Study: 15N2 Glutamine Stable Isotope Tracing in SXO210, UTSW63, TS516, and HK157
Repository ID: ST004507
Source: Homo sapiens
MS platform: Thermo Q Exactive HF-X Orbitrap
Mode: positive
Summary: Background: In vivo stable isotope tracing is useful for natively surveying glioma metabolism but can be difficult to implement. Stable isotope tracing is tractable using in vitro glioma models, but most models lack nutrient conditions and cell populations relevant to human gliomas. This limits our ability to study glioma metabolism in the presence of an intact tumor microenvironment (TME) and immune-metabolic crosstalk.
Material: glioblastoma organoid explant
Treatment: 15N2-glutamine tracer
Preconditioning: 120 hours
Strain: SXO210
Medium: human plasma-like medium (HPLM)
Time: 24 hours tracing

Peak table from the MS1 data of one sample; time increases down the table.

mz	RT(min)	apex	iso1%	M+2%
128.082	7.50	7.2e4	-	-
382.043	7.50	6.9e4	-	-
377.228	7.50	6.8e4	-	-
198.123	7.50	4.4e4	-	-
124.087	7.52	8.7e5	-	-
149.023	7.52	2.8e5	-	-
186.123	7.52	2.5e5	-	-
338.883	7.52	1.6e5	-	-
322.909	7.52	1.6e5	-	-
113.071	7.52	1.4e5	-	-
80.049	7.52	1.3e5	-	-
262.110	7.52	1.2e5	-	-
370.294	7.52	8.3e4	-	-
123.055	7.54	2.9e5	-	-
214.090	7.54	2.3e5	-	-
221.084	7.56	4.1e5	-	-
234.076	7.58	5.5e5	-	-
86.060	7.59	3.6e5	-	-
72.055	7.61	5.3e5	-	-
537.194	7.63	1.4e6	-	-
249.155	7.63	8.0e5	-	-
132.495	7.65	6.8e5	-	-
77.844	7.65	3.7e5	-	-
77.856	7.65	3.2e5	-	-
184.073	7.67	1.0e6	-	-
285.127	7.67	7.7e5	-	-
72.056	7.67	5.7e5	-	-
131.660	7.67	5.6e5	-	-
170.032	7.69	1.7e6	-	-
136.048	7.69	1.5e6	-	-
300.469	7.69	7.5e5	-	-
87.079	7.69	5.2e5	-	-
115.050	7.69	4.1e5	-	-
86.096	7.69	4.0e5	-	-
225.206	7.71	1.6e6	-	-
247.057	7.71	8.7e5	-	-
74.060	7.71	7.9e5	-	-
87.055	7.71	3.7e5	-	-
77.799	7.73	3.6e5	-	-
210.054	7.75	8.7e5	-	-
371.100	7.76	6.8e5	-	-
131.060	7.82	1.0e6	-	-
349.117	7.82	9.9e5	-	-
102.055	7.82	8.5e5	-	-
90.071	7.82	3.2e5	-	-
99.055	7.82	2.8e5	-	-
336.087	7.84	1.2e6	-	-
398.032	7.84	1.0e6	-	-
185.959	7.84	9.9e5	-	-
235.041	7.84	8.9e5	-	-
523.047	7.84	7.8e5	-	-
201.933	7.84	5.5e5	-	-
795.058	7.84	4.6e5	-	-
713.064	7.86	1.5e6	-	-
715.064	7.86	1.5e6	-	-
163.977	7.86	1.4e6	-	-
169.985	7.86	1.3e6	-	-
440.060	7.86	1.3e6	-	-
143.048	7.86	1.2e6	-	-
167.048	7.86	1.1e6	-	-
709.071	7.86	1.0e6	-	-
188.004	7.86	8.1e5	-	-
717.058	7.86	6.6e5	-	-
111.024	7.86	5.9e5	-	-
111.026	7.88	7.9e5	-	-
167.033	7.88	7.7e5	-	-
137.046	7.88	6.3e5	-	-
127.021	7.88	4.9e5	-	-
70.066	7.88	4.4e5	-	-
106.078	7.90	1.4e6	-	-
251.036	7.90	1.4e6	-	-
146.092	7.90	9.5e5	-	-
290.133	7.90	9.1e5	-	-
274.091	7.90	8.5e5	-	-
104.070	7.90	7.5e5	-	-
316.982	7.90	5.9e5	-	-
88.060	7.90	3.1e5	-	-
306.047	7.90	2.6e5	-	-
126.019	7.92	6.6e5	-	-
310.112	7.92	6.6e5	-	-
479.951	7.92	5.5e5	-	-
441.996	7.92	5.5e5	-	-
348.930	7.92	3.7e5	-	-
152.047	7.92	3.4e5	-	-
464.142	7.92	2.8e5	-	-
131.050	7.93	1.5e6	-	-
149.036	7.93	1.5e6	-	-
86.045	7.93	1.3e6	-	-
149.104	7.93	1.3e6	-	-
107.083	7.93	8.9e5	-	-
332.956	7.93	7.9e5	-	-
131.075	7.93	7.6e5	-	-
80.049	7.93	6.5e5	-	-
171.076	7.93	6.0e5	-	-
149.055	7.93	4.4e5	-	-
290.123	7.93	3.9e5	-	-
105.799	7.93	3.7e5	-	-
106.374	7.93	3.1e5	-	-
96.922	7.93	1.8e5	-	-
149.066	7.95	6.0e5	-	-
149.062	7.95	3.6e5	-	-
101.071	7.95	3.4e5	-	-
85.056	7.95	3.0e5	-	-
131.037	7.95	2.4e5	-	-
318.049	7.95	1.8e5	-	-
149.105	7.97	1.4e6	-	-
170.055	7.97	4.5e5	-	-
339.085	7.97	4.1e5	-	-
230.140	7.97	3.4e5	-	-
153.041	7.97	2.2e5	-	-
340.030	7.97	2.1e5	-	-
149.037	7.99	1.1e6	-	-
103.052	7.99	7.6e5	-	-
169.058	7.99	6.0e5	-	-
131.020	7.99	5.7e5	-	-
149.083	7.99	4.6e5	-	-
85.028	7.99	2.9e5	-	-
131.039	7.99	2.2e5	-	-
356.004	7.99	2.1e5	-	-
153.029	7.99	1.7e5	-	-
130.022	7.99	1.3e5	-	-
184.063	8.01	6.7e5	-	-
131.053	8.01	5.3e5	-	-
149.060	8.01	4.7e5	-	-
185.032	8.01	4.2e5	-	-
149.064	8.01	3.5e5	-	-
130.078	8.01	1.6e5	-	-
149.075	8.03	1.6e6	-	-
131.049	8.03	1.1e6	10	-
149.076	8.03	9.8e5	-	-
193.034	8.03	8.5e5	-	-
149.056	8.03	6.1e5	-	-
209.008	8.03	5.8e5	-	-
149.085	8.03	5.0e5	-	-
149.058	8.03	4.6e5	-	-
325.052	8.03	3.4e5	-	-
131.035	8.03	3.3e5	-	-
166.086	8.03	1.1e5	-	-
131.059	8.05	2.7e5	-	-
131.056	8.05	1.5e5	-	-
106.093	8.07	3.8e5	-	-
74.097	8.07	1.3e5	-	-
194.117	8.09	3.5e5	-	-
204.123	8.09	3.4e5	-	-
132.105	8.09	2.7e5	-	-
430.088	8.09	2.4e5	-	-
85.048	8.09	2.1e5	-	-
114.055	8.09	9.8e4	-	-
91.058	8.09	8.9e4	-	-
105.068	8.11	6.5e5	-	-
130.086	8.11	1.4e5	-	-
86.060	8.12	1.4e6	-	-
87.044	8.12	1.4e6	-	-
131.044	8.12	3.8e5	-	-
210.133	8.12	1.9e5	-	-
419.314	8.12	1.4e5	-	-
155.043	8.14	2.4e5	-	-
134.058	8.14	2.4e5	-	-
132.074	8.14	1.9e5	-	-
130.159	8.14	1.1e5	-	-
152.049	8.16	1.7e6	-	-
226.971	8.16	2.4e5	-	-
177.024	8.16	1.4e5	-	-
101.060	8.16	1.2e5	-	-
157.097	8.16	1.1e5	-	-
225.042	8.16	7.1e4	-	-
144.982	8.18	1.5e6	-	-
400.886	8.18	1.0e5	-	-
81.070	8.18	7.2e4	-	-
87.055	8.20	2.0e5	-	-
349.117	8.20	1.8e5	-	-
92.071	8.20	1.4e5	-	-
105.042	8.20	1.4e5	-	-
72.056	8.20	1.3e5	-	-
100.050	8.20	9.3e4	-	-
113.107	8.20	7.3e4	-	-
119.058	8.22	7.1e5	-	-
131.118	8.22	4.0e5	-	-
212.100	8.22	2.7e5	-	-
101.034	8.22	2.2e5	-	-
117.066	8.22	1.7e5	-	-
252.144	8.22	7.3e4	-	-
214.180	8.22	6.3e4	-	-
125.107	8.22	5.6e4	-	-
210.997	8.24	3.7e5	-	-
347.093	8.24	1.5e5	-	-
261.144	8.24	1.2e5	-	-
448.115	8.24	7.3e4	-	-
127.050	8.24	7.0e4	-	-
266.123	8.24	6.5e4	-	-
77.036	8.24	6.1e4	-	-
222.084	8.24	5.3e4	-	-
145.985	8.24	4.8e4	-	-
329.148	8.26	1.6e5	-	-
72.044	8.26	1.1e5	-	-
342.018	8.26	8.5e4	-	-
144.065	8.26	7.5e4	-	-
257.149	8.26	5.6e4	-	-
263.073	8.28	6.5e5	-	-
194.102	8.28	5.1e5	-	-
260.026	8.28	2.6e5	-	-
254.018	8.28	2.3e5	-	-
279.047	8.28	1.9e5	-	-
122.056	8.28	1.4e5	-	-
492.240	8.28	1.4e5	-	-
322.077	8.28	8.8e4	-	-
169.133	8.28	7.0e4	-	-
238.044	8.30	5.8e5	-	-
78.956	8.30	1.9e5	-	-
276.001	8.30	1.5e5	-	-
311.133	8.30	9.0e4	-	-
382.044	8.30	7.1e4	-	-
233.914	8.30	6.0e4	-	-
88.039	8.31	4.5e5	-	-
666.130	8.31	2.8e5	-	-
136.062	8.31	2.8e5	-	-
426.046	8.31	2.7e5	-	-
198.052	8.31	1.6e5	-	-
195.003	8.31	1.5e5	-	-
212.039	8.31	1.3e5	-	-
212.103	8.31	1.3e5	-	-
164.092	8.31	1.1e5	-	-
207.124	8.31	1.1e5	-	-
150.014	8.31	9.2e4	-	-
207.017	8.31	8.9e4	-	-
212.113	8.31	7.9e4	-	-
184.028	8.33	8.9e5	-	-
176.091	8.33	3.5e5	-	-
402.143	8.33	2.9e5	-	-
370.051	8.33	1.1e5	-	-
222.029	8.35	1.1e6	-	-
395.160	8.35	5.8e5	-	-
559.156	8.35	4.3e5	22	-
263.049	8.35	3.7e5	-	-
131.081	8.35	2.2e5	-	-
531.135	8.35	2.0e5	-	-
165.051	8.35	1.9e5	-	-
172.152	8.35	1.4e5	-	-
251.069	8.35	1.3e5	-	-
389.120	8.35	1.3e5	-	-
365.206	8.35	1.0e5	-	-
367.139	8.37	1.4e6	-	-
125.000	8.37	1.2e6	-	-
340.027	8.37	1.2e6	-	-
113.071	8.37	1.1e6	-	-
98.984	8.37	4.6e5	-	-
183.418	8.37	2.6e5	-	-
184.732	8.37	2.4e5	-	-
111.055	8.37	2.2e5	-	-
458.346	8.37	1.4e5	-	-
418.004	8.37	1.3e5	-	-
388.226	8.37	1.2e5	-	-
212.104	8.37	1.0e5	-	-
122.056	8.37	9.8e4	-	-
198.085	8.39	7.6e5	-	-
181.028	8.39	7.0e5	-	-
513.138	8.39	6.8e5	-	-
307.993	8.39	3.4e5	-	-
308.194	8.39	2.1e5	-	-
248.058	8.39	2.1e5	-	-
535.119	8.39	1.9e5	-	-
81.045	8.39	1.9e5	-	-
491.156	8.39	1.9e5	-	-
90.076	8.39	1.4e5	-	-
328.160	8.39	1.3e5	-	-
82.053	8.39	1.3e5	-	-
502.373	8.39	1.2e5	-	-
184.120	8.41	1.4e6	-	-
184.066	8.41	3.8e5	-	-
114.055	8.41	2.0e5	-	-
366.023	8.41	1.7e5	-	-
179.048	8.43	1.4e6	-	-
72.081	8.43	6.7e5	-	-
214.058	8.43	6.5e5	-	-
233.058	8.43	5.9e5	-	-
519.177	8.43	4.9e5	-	-
184.062	8.43	4.4e5	-	-
162.022	8.43	4.3e5	-	-
184.093	8.43	4.0e5	-	-
204.995	8.43	3.8e5	-	-
77.022	8.43	3.7e5	-	-
212.087	8.43	2.9e5	-	-
370.004	8.43	2.2e5	-	-
199.180	8.43	2.1e5	-	-
140.011	8.43	1.5e5	-	-
403.180	8.43	1.2e5	-	-
352.054	8.45	9.1e5	-	-
225.207	8.45	6.4e5	-	-
100.021	8.45	6.0e5	-	-
291.063	8.45	5.8e5	-	-
76.022	8.45	3.8e5	-	-
148.044	8.45	3.4e5	-	-
142.032	8.45	3.3e5	-	-
206.992	8.45	2.5e5	-	-
213.094	8.45	1.9e5	-	-
383.217	8.45	1.8e5	-	-
88.021	8.45	1.4e5	-	-
290.080	8.45	1.4e5	-	-
637.155	8.45	1.3e5	-	-
405.983	8.45	1.3e5	-	-
386.068	8.45	1.3e5	-	-
331.069	8.47	7.4e5	-	-
284.032	8.47	2.6e5	-	-
118.123	8.47	2.5e5	-	-
659.137	8.47	2.2e5	-	-
77.022	8.47	1.8e5	-	-
136.021	8.47	1.7e5	-	-
300.469	8.47	1.7e5	-	-
168.068	8.47	1.6e5	-	-
245.059	8.47	1.6e5	-	-
311.133	8.47	1.3e5	-	-
77.799	8.47	1.2e5	-	-
360.150	8.47	1.1e5	-	-
465.144	8.47	1.1e5	-	-
171.076	8.48	1.0e6	-	-
91.095	8.48	7.0e5	-	-
347.043	8.48	5.3e5	-	-
225.204	8.48	5.1e5	-	-
154.017	8.48	4.9e5	-	-
122.071	8.48	2.8e5	-	-
214.099	8.48	2.6e5	-	-
381.079	8.48	1.8e5	-	-
100.076	8.48	1.4e5	-	-
208.169	8.48	1.3e5	-	-
214.090	8.50	1.0e6	13	-
103.052	8.50	9.4e5	-	-
146.980	8.50	8.9e5	-	-
85.028	8.50	7.7e5	-	-
80.049	8.50	6.7e5	-	-
186.016	8.50	4.1e5	-	-
134.117	8.50	3.7e5	-	-
226.037	8.50	1.8e5	-	-
251.054	8.50	1.7e5	-	-
311.090	8.50	1.7e5	-	-
77.845	8.50	1.6e5	-	-
359.148	8.50	1.5e5	-	-
372.100	8.50	1.5e5	-	-
180.087	8.50	1.3e5	-	-
132.065	8.50	1.3e5	-	-
72.499	8.50	9.7e4	-	-
148.046	8.52	7.1e5	-	-
170.042	8.52	5.9e5	-	-
84.046	8.52	5.7e5	-	-
368.028	8.52	5.0e5	-	-
131.034	8.52	4.2e5	-	-
374.036	8.52	4.0e5	-	-
207.998	8.52	3.5e5	-	-
365.104	8.52	3.4e5	-	-
148.536	8.52	2.8e5	-	-
194.084	8.52	2.5e5	-	-
187.108	8.52	2.2e5	-	-
82.065	8.52	2.2e5	-	-
300.470	8.52	1.6e5	-	-
130.078	8.52	1.6e5	-	-
310.201	8.52	1.4e5	-	-
245.113	8.52	1.2e5	-	-
110.071	8.54	1.1e6	-	-
192.024	8.54	6.3e5	-	-
257.113	8.54	2.7e5	-	-
390.010	8.54	2.5e5	-	-
72.081	8.54	1.9e5	-	-
279.093	8.54	1.5e5	-	-
166.097	8.54	1.3e5	-	-
107.090	8.54	9.9e4	-	-
112.087	8.56	1.3e6	-	-
184.058	8.56	5.6e5	-	-
226.068	8.56	5.6e5	-	-
84.030	8.56	2.0e5	-	-
105.042	8.56	1.7e5	-	-
172.133	8.56	1.6e5	-	-
204.086	8.58	1.3e6	-	-
200.032	8.58	7.8e5	-	-
145.062	8.58	7.5e5	-	-
184.058	8.58	6.1e5	-	-
242.042	8.58	2.7e5	-	-
212.039	8.58	2.4e5	-	-
97.076	8.58	1.8e5	-	-
144.069	8.58	1.8e5	-	-
99.057	8.58	1.3e5	-	-
244.190	8.58	1.2e5	-	-
144.098	8.58	1.2e5	-	-
117.068	8.58	1.0e5	-	-
206.040	8.60	3.0e5	-	-
222.013	8.60	1.3e5	-	-
162.079	8.62	5.3e5	-	-
265.111	8.62	3.2e5	-	-
162.088	8.62	1.9e5	-	-
158.081	8.62	1.2e5	-	-
214.115	8.62	9.4e4	-	-
136.087	8.62	9.2e4	-	-
248.170	8.62	6.9e4	-	-
110.071	8.64	1.5e6	-	-
134.045	8.64	1.3e6	-	-
212.089	8.64	2.8e5	-	-
185.092	8.64	1.2e5	-	-
194.085	8.64	1.1e5	-	-
460.192	8.64	1.1e5	-	-
489.113	8.66	3.4e5	-	-
178.008	8.66	1.0e5	-	-
122.057	8.66	9.9e4	-	-
